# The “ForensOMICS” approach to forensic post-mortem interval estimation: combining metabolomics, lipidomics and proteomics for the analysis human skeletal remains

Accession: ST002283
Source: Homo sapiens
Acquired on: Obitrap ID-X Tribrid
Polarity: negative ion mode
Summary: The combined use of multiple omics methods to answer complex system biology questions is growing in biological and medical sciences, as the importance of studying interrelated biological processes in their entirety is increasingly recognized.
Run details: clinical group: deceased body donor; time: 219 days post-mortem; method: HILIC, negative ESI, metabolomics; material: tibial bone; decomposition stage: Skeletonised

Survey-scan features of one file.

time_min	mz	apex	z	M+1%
2.00	539.429	4.3e4	-	-
2.00	570.345	3.7e4	-	-
2.00	730.497	3.6e4	-	-
2.00	365.268	3.0e4	-	-
2.00	920.448	2.9e4	-	-
2.00	423.160	2.8e4	-	-
2.01	365.216	1.0e5	1	32
2.01	475.173	9.6e4	1	27
2.01	585.097	8.8e4	1	48
2.01	617.354	8.2e4	-	-
2.01	632.385	7.7e4	1	52
2.01	382.164	6.3e4	-	-
2.01	543.160	6.2e4	-	-
2.01	887.499	5.4e4	1	46
2.01	367.229	4.9e4	-	-
2.01	884.409	3.7e4	-	-
2.01	465.054	2.9e4	-	-
2.01	554.332	2.9e4	-	-
2.01	766.504	2.8e4	-	-
2.01	653.085	2.7e4	-	-
2.02	796.515	1.6e5	-	-
2.02	1040.534	8.7e4	1	59
2.02	521.081	8.2e4	-	-
2.02	489.183	7.9e4	-	-
2.02	432.180	7.0e4	-	-
2.02	483.272	6.3e4	-	-
2.02	445.083	6.1e4	1	30
2.02	701.422	4.8e4	1	53
2.02	943.547	4.4e4	-	-
2.02	469.331	4.1e4	-	-
2.02	463.092	3.7e4	-	-
2.02	473.322	3.6e4	-	-
2.02	602.086	3.5e4	-	-
2.02	689.392	3.3e4	-	-
2.02	699.073	3.2e4	-	-
2.02	451.341	3.2e4	-	-
2.02	627.500	3.1e4	-	-
2.02	585.340	3.1e4	-	-
2.02	740.528	2.9e4	-	-
2.03	814.506	1.5e5	-	-
